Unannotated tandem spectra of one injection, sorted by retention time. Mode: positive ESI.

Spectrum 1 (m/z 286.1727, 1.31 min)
strong (>30%): 153.0392
medium (5-30%): 175.1174 129.1008 152.0676 154.0424 284.0454 110.0743 136.0739 211.1302 258.1415 181.0935 127.0935 156.1153 110.0381 223.0623 271.1758 131.1026 158.0897

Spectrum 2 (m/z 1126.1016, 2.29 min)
strong (>30%): 205.0965 188.0710
medium (5-30%): 206.1012 189.0741 922.0079 923.0295 146.0575

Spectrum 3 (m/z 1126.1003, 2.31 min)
strong (>30%): 205.0964 188.0694
medium (5-30%): 189.0709 206.0978 922.0151 146.0557 922.9921
weak (<5%): 801.1149 244.0950

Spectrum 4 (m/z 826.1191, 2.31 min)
strong (>30%): 622.0288 188.0675
medium (5-30%): 623.0360 205.0952 189.0732
weak (<5%): 246.1414 206.1015 329.1230

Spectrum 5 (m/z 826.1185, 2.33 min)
strong (>30%): 622.0281 188.0697
medium (5-30%): 205.0946 623.0284 189.0750
weak (<5%): 261.1412 624.0372 621.9189 146.0569 241.1224 180.0669 186.0854 247.1351 342.1310

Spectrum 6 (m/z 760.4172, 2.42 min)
strong (>30%): 760.4211
medium (5-30%): 501.2347 373.1711 260.1964 614.3168 276.1420 261.1500 615.3036 173.0845 226.1129 244.1253 345.1812 388.2541 258.1087 467.2559 498.2567 371.1844 126.0542

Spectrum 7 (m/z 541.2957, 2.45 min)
strong (>30%): 213.1222 165.1055
medium (5-30%): 139.0861 129.1040 312.1576 183.1117 230.1159 541.3014 116.0695 209.0922 136.0754 329.1775 201.1255 172.0777 184.0974 213.0776 157.1003 228.0958

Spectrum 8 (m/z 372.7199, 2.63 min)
strong (>30%): 199.1804 86.0998 175.1190 129.1019 120.0818
medium (5-30%): 244.1629 158.0899 173.1295 261.1458 130.0492 147.1119 84.0839 136.0754 200.1035 227.1794 215.1380 183.1487 173.0960

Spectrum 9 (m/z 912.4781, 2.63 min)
strong (>30%): 912.4828
medium (5-30%): 676.3471 237.1378 566.2774 204.0995 213.1252 566.3070 168.0608 182.0733 766.3618 350.2269 257.1000 589.1079
weak (<5%): 201.1233 768.3195 126.0546 644.3253 852.3642

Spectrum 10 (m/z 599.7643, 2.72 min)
strong (>30%): 136.0757 366.1283 348.1169
medium (5-30%): 235.1431 465.1976 349.1193 203.0656 234.1415 137.0795 367.1307 562.2830 596.2657 339.1266 434.2290 320.1281 433.2388
weak (<5%): 362.1978 175.0677

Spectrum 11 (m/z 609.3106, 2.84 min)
strong (>30%): 505.7852 427.7380 506.2859 572.3401
medium (5-30%): 456.2502 129.1019 428.2417 506.7841 254.1489 208.0620 157.0988 439.2281 573.3436 422.2019 147.1129 283.1370 456.7549 428.7469

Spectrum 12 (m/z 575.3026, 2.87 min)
strong (>30%): 208.0606 185.1626 213.1604 573.3536 162.0542 243.1325 201.0858 572.2904 244.1681
medium (5-30%): 201.1202 228.1319 573.2864 190.0491 187.1458 214.1223 215.1446 86.0989 204.1321

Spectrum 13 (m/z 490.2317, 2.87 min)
strong (>30%): 120.0809 276.1321 343.2086
medium (5-30%): 255.1454 458.2340 177.1021 191.1188 205.0967 175.1193 219.1129 272.1703 208.0598 347.1671 121.0847 277.1369 162.0568 231.1102 344.2106

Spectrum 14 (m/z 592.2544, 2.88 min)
strong (>30%): 276.1333 120.0811 488.7298 347.1706
medium (5-30%): 489.2285 343.2064 458.2352 319.1757 573.2695 219.1119 272.1721 424.7008 277.1358 191.1194 231.1113 177.1034 205.0965 121.0841

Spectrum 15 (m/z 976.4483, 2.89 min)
strong (>30%): 976.4556
medium (5-30%): 208.0608 343.2089 974.5022 258.1430 425.1651 460.7320 974.5455 325.1819 967.9597 204.0854 389.1923 201.1185 440.1520 559.7359 693.8015 558.7740 647.2413

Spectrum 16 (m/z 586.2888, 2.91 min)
strong (>30%): 266.1254 586.2916 249.0975 129.1015 208.0583 377.1854 155.0916 110.0711 234.1232
medium (5-30%): 216.0965 190.0492 422.2145 332.1888 267.1226 147.1113 275.1685 201.1225 228.1309

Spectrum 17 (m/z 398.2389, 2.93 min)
strong (>30%): 199.1793 86.0980 175.1184 141.1031 227.1736
medium (5-30%): 384.1852 169.0977 227.1019 156.0782 110.0733 341.1773 200.1825 199.1067 342.1659 244.1256 385.1861 287.1325 185.1278

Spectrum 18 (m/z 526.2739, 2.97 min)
strong (>30%): 173.1278
medium (5-30%): 201.1225 487.2863 223.1072 174.1293 251.1007 270.1454 86.0960 488.2886
weak (<5%): 288.1538 136.0754 129.1026 278.1106 201.0863 365.1465 319.1987 215.1374

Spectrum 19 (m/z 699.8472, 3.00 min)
strong (>30%): 229.1540 699.8462
medium (5-30%): 129.1031 230.1592 213.1230 697.3713 588.2347 541.2720 698.2994 302.1346 230.1206 284.1578 472.2282 217.0884
weak (<5%): 586.2675 458.2177 577.2813 343.1851

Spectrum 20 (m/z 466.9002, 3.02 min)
strong (>30%): 229.1532 129.1021
medium (5-30%): 161.0928 189.0854 136.0760 110.0729 230.1566 201.0854 86.0997 201.1220 143.0828 147.1096 196.0700 171.0767 425.2134 197.1243 357.2397 367.1315

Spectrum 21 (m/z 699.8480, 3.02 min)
strong (>30%): 229.1539 699.8443
medium (5-30%): 129.1048 230.1562 698.3258 697.3414 342.2046 213.1278 171.1158 244.1233 215.1418 486.2159 300.1170 461.2242 515.2744 646.2573 316.1436 539.2198

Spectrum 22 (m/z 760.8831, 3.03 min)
strong (>30%): 413.1650 431.1736 342.1275
medium (5-30%): 360.1389 612.3433 545.7952 414.1692 432.1763 240.1341 759.3475 670.3028 361.1390 444.2381 445.2401 758.3799 457.1072 408.2149 758.4688

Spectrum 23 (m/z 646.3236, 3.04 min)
strong (>30%): 201.1228 173.1287 183.1106
medium (5-30%): 204.1312 254.1448 173.0932 319.1599 145.0961 229.1520 440.1797 519.2721 184.1203 349.1274 644.3387 129.1049 644.2806 214.1250 215.1386

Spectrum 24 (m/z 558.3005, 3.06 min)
strong (>30%): 439.1862 243.1327 215.1371
medium (5-30%): 197.1266 422.1548 201.1227 343.1946 185.1619 215.0987 440.1880 230.1146 231.0989 228.1316 556.3201 143.1202 555.3231 212.1015 136.0760

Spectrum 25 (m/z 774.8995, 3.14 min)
strong (>30%): 413.1642 431.1767 342.1285 360.1337
medium (5-30%): 414.1685 495.2925 240.1312 670.3043 772.4276 343.1306 432.1804 415.1693 559.8070 241.0799 640.3733 472.2725 599.2675 361.1418

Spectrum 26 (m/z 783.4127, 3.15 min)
strong (>30%): 413.1617 431.1761 495.2906 670.3026 342.1322
medium (5-30%): 348.0644 414.1651 360.1382 781.3942 240.1265 781.3286 432.1736 783.4125 341.1779 653.2939 203.1023 780.3677 204.0902

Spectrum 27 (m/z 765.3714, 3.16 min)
strong (>30%): 765.3712
medium (5-30%): 763.3766 365.1945 762.3912 622.2916 762.3455 493.2531 495.2962
weak (<5%): 576.2972 175.1206 304.1598 337.1799 421.2109 263.1342 761.3909 643.8151 377.1458 496.2963

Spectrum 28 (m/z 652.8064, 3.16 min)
strong (>30%): 495.2943
medium (5-30%): 129.1022 652.8032 185.1290 496.2962 244.1301 157.1333 314.1703
weak (<5%): 147.1112 226.1180 650.8494 258.1065 650.3629

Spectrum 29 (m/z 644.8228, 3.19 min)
strong (>30%): 214.1176 285.1536 232.1392
medium (5-30%): 197.0909 529.2205 400.1824 215.1223 416.2583 512.1998 430.1554 602.3270 186.1250 383.1566 628.2904 186.0866 301.1156 345.2230 272.1589

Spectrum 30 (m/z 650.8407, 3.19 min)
strong (>30%): 185.1287 157.1322 246.1737 314.1712
medium (5-30%): 375.2189 240.0992 258.1062 130.0852 226.1223 244.1293 213.1219 215.1345 442.2328 129.1027 286.1353 648.3275 596.2885 650.8360

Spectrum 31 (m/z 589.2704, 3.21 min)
strong (>30%): 157.1331 185.1276
medium (5-30%): 284.1931 186.1286 86.0965 185.1654 158.1355 129.1022 215.1399 228.1344 213.1548 245.1091 589.2669
weak (<5%): 213.1258 173.0862 143.1183 201.1218 229.1136

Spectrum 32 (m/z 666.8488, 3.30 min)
strong (>30%): 284.1966 171.1131 385.2079 185.1260 638.3525 355.2336 256.1656 605.2856 285.1995 86.0985 628.3452
medium (5-30%): 426.2726 243.1285 476.2444 664.3146 664.3771 314.1678 386.2080

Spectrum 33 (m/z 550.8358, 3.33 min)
strong (>30%): 199.1797 129.1006 227.1751 231.0965
medium (5-30%): 136.0771 229.1200 548.2706 201.1214 215.1385 325.1856 244.1628 246.1836 173.1249 550.8379 189.0846 102.0567 549.2952 240.1329

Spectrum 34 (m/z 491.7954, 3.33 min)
strong (>30%): 199.1807 227.1752 279.1289 171.1120 201.1243
medium (5-30%): 215.1380 173.1308 489.2781 197.1258 229.1149 129.1059 183.1107 185.1669 136.0758 231.1048 120.0835 143.1165 410.2202

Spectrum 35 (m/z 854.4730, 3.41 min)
strong (>30%): 668.3760 669.3734 555.2849 442.2702 651.3376
medium (5-30%): 538.2593 556.2897 623.3585 854.4636 356.1970 640.3776 652.3416 527.2883 341.2139 427.2401 670.3856 328.1578 580.2940

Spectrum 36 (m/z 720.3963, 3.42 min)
strong (>30%): 720.3911 396.2210 186.0844 297.1542 442.2649
medium (5-30%): 101.0722 718.3514 299.1690 566.2963 368.2222 226.1183 584.3073 200.0982 244.1295 548.2727 325.1823 141.1021 483.2512

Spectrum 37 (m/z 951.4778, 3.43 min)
strong (>30%): 951.4774
medium (5-30%): 442.2704 401.1590 500.2357 452.2515 569.2603 330.1244 443.2755 345.1806 286.1503 485.2239 244.1335 204.0883 949.4811 365.2198 509.2553
weak (<5%): 298.1454 453.2536

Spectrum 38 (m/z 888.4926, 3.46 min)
strong (>30%): 888.4919
medium (5-30%): 390.2116
weak (<5%): 391.2128 647.3496 499.2925 471.2903 503.2958 685.3681 386.1997 742.3920 586.2897 648.3540 242.1496 400.2211 560.3257 472.2888 215.1432 244.1288

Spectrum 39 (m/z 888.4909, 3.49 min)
strong (>30%): 888.4941
medium (5-30%): 390.2095 499.2800 215.1416 399.2313 885.4351 481.2719 204.1420 229.1574 312.1750 357.1676 545.2438 301.1440 244.1277 400.2208 593.3033 472.2916 177.0530

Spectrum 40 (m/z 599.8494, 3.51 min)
strong (>30%): 599.8543 120.0812 249.1562
medium (5-30%): 342.1980 229.1158 371.2296 136.0758 201.1233 143.1166 155.0831 441.2644 171.1128 277.1537 248.1597 372.1877 215.1375 86.0984 514.7982

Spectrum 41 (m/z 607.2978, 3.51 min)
strong (>30%): 237.1216 265.1172
medium (5-30%): 136.0753 201.1218 155.0806 605.2922 215.1391 248.1583 322.1819 212.1023 129.1009 214.1552 263.1397 238.1247 235.1118 266.1221 344.1510 412.1854

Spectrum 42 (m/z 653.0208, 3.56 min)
strong (>30%): 143.1178 171.1124 568.3441 244.1638 639.3827 493.2017
medium (5-30%): 650.8505 459.2377 595.9839 435.2377 358.2048 596.3197 651.3439 569.3477 325.1831 509.7599 596.6566 172.1139

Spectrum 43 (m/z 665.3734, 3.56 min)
strong (>30%): 229.1162 201.1209 219.1316
medium (5-30%): 330.1648 603.3229 387.1915 199.1438 129.1017 230.1127 665.3659 662.3218 202.1281 486.2507 663.3337 599.3346 329.1738 215.1395 357.2055

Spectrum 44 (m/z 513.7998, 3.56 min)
strong (>30%): 251.1201 446.2589 206.0993
medium (5-30%): 120.0815 279.1147 104.0539 252.1212 248.1605 271.1385 447.2638 143.1177 442.2787 428.2465 191.1197 282.1424 288.1338 219.1120 171.1132

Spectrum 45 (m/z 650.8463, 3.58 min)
strong (>30%): 650.8467 171.1123 143.1182
medium (5-30%): 230.0770 568.3434 488.1606 359.1168 345.2224 244.1634 639.3814 232.1378 325.1846 459.2426 493.1992 569.3524 642.3337 402.6982 596.3216

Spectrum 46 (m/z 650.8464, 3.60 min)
strong (>30%): 143.1180 568.3430 171.1129 650.8457 639.3771 244.1653
medium (5-30%): 401.7090 331.1684 493.2048 569.3484 231.0938 435.2391 458.2546 358.2054 458.7506 325.1851 640.3815 494.2146

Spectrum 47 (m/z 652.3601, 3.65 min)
strong (>30%): 171.1124 143.1172 201.1231
medium (5-30%): 197.1254 568.3414 493.2009 371.2289 173.1274 263.1372 136.0755 284.1936 649.3517 215.1406 86.0988 169.1324 650.3141 270.1779 172.1142

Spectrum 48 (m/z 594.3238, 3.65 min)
strong (>30%): 249.1592 217.1359 314.2055 296.1976 201.1218 277.1561 86.0969 260.1957 147.1137 186.1246 214.1185
medium (5-30%): 263.1370 136.0744 359.1688 169.1310 245.1323 173.1294 183.1476

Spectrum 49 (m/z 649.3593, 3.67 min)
strong (>30%): 284.1953 494.9577 143.1179 171.1120 495.2873 169.0967 169.1326 197.1296 268.1637 371.2294 561.2123 584.0109
medium (5-30%): 187.0693 159.0765 649.3564 201.1237 228.0968 201.0868

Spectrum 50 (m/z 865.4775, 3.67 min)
strong (>30%): 862.4426 865.4741 863.4610 863.5211 284.1966 658.3367 371.2221 477.2764
medium (5-30%): 659.3427 440.2516 640.3366 844.4101 863.3721 529.2955 630.3318 263.1371 458.2520 288.1204

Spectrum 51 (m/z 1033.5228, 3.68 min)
strong (>30%): 435.1896 599.3415 1033.5227 600.3467
medium (5-30%): 436.1900 506.2292 507.2380 528.2955 415.2225 581.3295 486.2528 263.1410 477.2620 582.3424 1031.5917 529.3061 437.1891 571.3401

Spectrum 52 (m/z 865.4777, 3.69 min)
strong (>30%): 865.4777 284.1964 529.2993 862.4419 658.3358 863.4433
medium (5-30%): 844.4000 440.2503 371.2245 263.1398 659.3431 640.3372 511.2938 845.3926 458.2652 477.2638 171.1145 372.2351

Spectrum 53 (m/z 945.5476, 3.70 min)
strong (>30%): 945.5463
medium (5-30%): 263.1356 211.1386 147.1156 213.1217 204.0904 136.0730 475.2023 215.1330 242.1454 544.3477 229.1103 529.2988 865.8202 357.1341 585.2852 264.1373 341.1655

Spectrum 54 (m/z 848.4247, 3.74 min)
strong (>30%): 542.2822 443.2123 429.1976 848.4278 543.2827
medium (5-30%): 328.1839 514.2850 846.4592 444.2112 845.4630 807.9941 544.2886 215.0954 845.4094 846.3554 639.3458 843.4162 314.1694

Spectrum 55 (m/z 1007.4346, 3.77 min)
strong (>30%): 234.1456 998.9258 420.2248 573.2289 999.4246 630.2482 793.3138 999.9337 272.1251 574.2341
medium (5-30%): 387.1492 817.3909 760.3705 545.2338 546.2357 1005.4658 147.1137 1003.4709

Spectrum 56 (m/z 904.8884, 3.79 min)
strong (>30%): 685.2661 894.3541 816.3593 614.2298 531.1953 703.2747 430.1444 895.3483 686.2693 229.1544
medium (5-30%): 259.0902 904.8891 615.2303 704.2801 817.3564 632.2448 896.3353 532.1927

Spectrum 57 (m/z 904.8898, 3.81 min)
strong (>30%): 685.2692 894.3443 614.2308 703.2761 816.3642 430.1434 531.1931 301.1041 686.2736
medium (5-30%): 632.2430 704.2797 615.2372 895.3572 902.4958 513.1800 172.0610 904.8928 896.3537

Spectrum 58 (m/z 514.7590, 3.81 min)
strong (>30%): 215.1006 201.1244 110.0722 120.0820 187.1089 443.2124 229.1183 344.1476 386.1838 213.0869 427.1737
medium (5-30%): 173.1290 136.0742 171.1106 129.1023 185.0946 260.1971 159.0897

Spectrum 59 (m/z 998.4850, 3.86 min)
strong (>30%): 998.4837 263.1375
medium (5-30%): 477.2690 362.2031 303.1652 230.1123 373.1863 525.2634 554.2902 136.0762 721.3443 213.0848 608.2664 391.2332 159.0905 516.3306 279.1578 996.4540

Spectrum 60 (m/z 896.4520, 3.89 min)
strong (>30%): 380.1443 493.2288 896.4468 475.2223 689.3615
medium (5-30%): 251.1057 494.2338 381.1516 476.2287 465.2397 894.3951 303.1646 894.4698 893.4521 116.0752 649.8284 304.1600 466.1861

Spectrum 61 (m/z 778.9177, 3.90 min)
strong (>30%): 498.2549 603.2994 403.1807 385.1718 778.9211 298.1385 516.2652 316.1494 585.2894 487.2977
medium (5-30%): 480.2426 288.1540 499.2545 604.3026 470.2600 416.2620 386.1734 288.2021

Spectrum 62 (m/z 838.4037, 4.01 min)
strong (>30%): 245.1117 159.0937
medium (5-30%): 838.3988 589.2162 431.1929 342.1996 401.2786 836.4155 835.4506 788.3786 836.4854 201.1221 543.2365 836.3373 834.4309 469.1653 716.3820 825.2418

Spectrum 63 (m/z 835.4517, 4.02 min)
strong (>30%): 835.4557 245.1109
medium (5-30%): 175.1196 529.3421 670.3402 471.2458 288.2008 542.2841 342.2017 431.1925 741.3790 159.0896 429.2006 833.4050 245.0749 401.2860 227.1757 444.1754

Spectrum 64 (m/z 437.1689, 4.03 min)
strong (>30%): 378.0948
medium (5-30%): 379.1023 120.0811 420.1505 349.0708 149.0564 366.0962 348.0911 159.0924 110.0715 336.0602 229.1227 306.0488 184.0697 316.0573 196.0721 219.0880 180.1002

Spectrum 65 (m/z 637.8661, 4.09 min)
strong (>30%): 227.1742 326.2422 199.1797
medium (5-30%): 425.3090 228.1776 327.2443 199.1431 588.3737 312.2257 362.2070 425.7137 489.3059 171.1489 397.3131 344.1812 86.0981 200.1828 426.3132

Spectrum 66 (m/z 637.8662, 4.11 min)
strong (>30%): 227.1745 326.2419 199.1798
medium (5-30%): 425.3092 199.1430 228.1776 327.2466 425.7127 171.1488 86.0980 489.3052 397.3151 344.1812 136.0766 200.1824 312.2268 588.3742 281.2218

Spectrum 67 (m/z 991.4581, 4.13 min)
strong (>30%): 991.4620
medium (5-30%): 520.2484 988.5276 989.4974 389.2117 988.4903 218.1542 147.1120 890.4104 705.3779 700.2721 862.4294 945.3795 668.4095 120.0829 555.3044 489.3042 311.1326

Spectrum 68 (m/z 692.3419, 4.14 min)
strong (>30%): 159.0901 130.0650
medium (5-30%): 147.1138 215.1386 229.1103 626.2587 504.3094 187.1421 235.1168 187.0856 213.1601 166.0843 617.4103 116.0751 86.0981 263.1328 130.0862 175.1160

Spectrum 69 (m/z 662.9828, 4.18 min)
strong (>30%): 230.1118 119.0824
medium (5-30%): 202.1194 195.0737 201.1230 294.1815 443.1826 231.1174 401.1679 572.2229 185.1658 263.1387 276.1615 212.1069 136.0771 319.1674 518.2673 171.1069

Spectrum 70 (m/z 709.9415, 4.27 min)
strong (>30%): 214.1180 327.2000
medium (5-30%): 299.2047 244.1640 328.2058 357.2499 709.9338 547.3461 173.1317 215.1247 470.3279 120.0791 367.1538 309.1873 707.3347 216.1203
weak (<5%): 245.1654 171.1094

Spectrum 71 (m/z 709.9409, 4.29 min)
strong (>30%): 214.1177 327.1993
medium (5-30%): 244.1627 299.2027 300.2100 328.2057 186.1212 215.1192 212.1014 546.8443
weak (<5%): 470.3308 708.3705 201.1229 185.1620 325.1886 709.9421 233.1571 219.0947

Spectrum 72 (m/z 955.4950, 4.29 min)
strong (>30%): 173.1277 201.1217
medium (5-30%): 375.2278 333.0580 173.0930 201.0795 174.1286 120.0812 952.4673 480.2835 204.0909 276.1633 953.4974 548.2876 270.1829 470.2171 539.2844 85.0312

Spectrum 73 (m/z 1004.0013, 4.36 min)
strong (>30%): 1003.9991 493.2742 442.2747 511.2908 232.1392 801.3790
medium (5-30%): 872.4118 480.2784 412.2180 805.4022 686.3435 1001.5610 494.2624 443.2795 1001.4881 802.3821 553.2465 561.2937

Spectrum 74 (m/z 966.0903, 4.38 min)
strong (>30%): 966.0925 357.2493 244.1630 839.4976 513.3021 726.4180 593.3279
medium (5-30%): 840.5013 727.4164 129.1020 627.3417 591.3007 201.1226 470.3348 245.1618 964.5225 518.2536 229.1568

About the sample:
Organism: Mus musculus
Mass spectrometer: maXis 4G
Sample: extract: methanol-water (7:3); material: caecum; treatment: glycocholic acid gavage
Title: Bile acids gavage experiment
Repository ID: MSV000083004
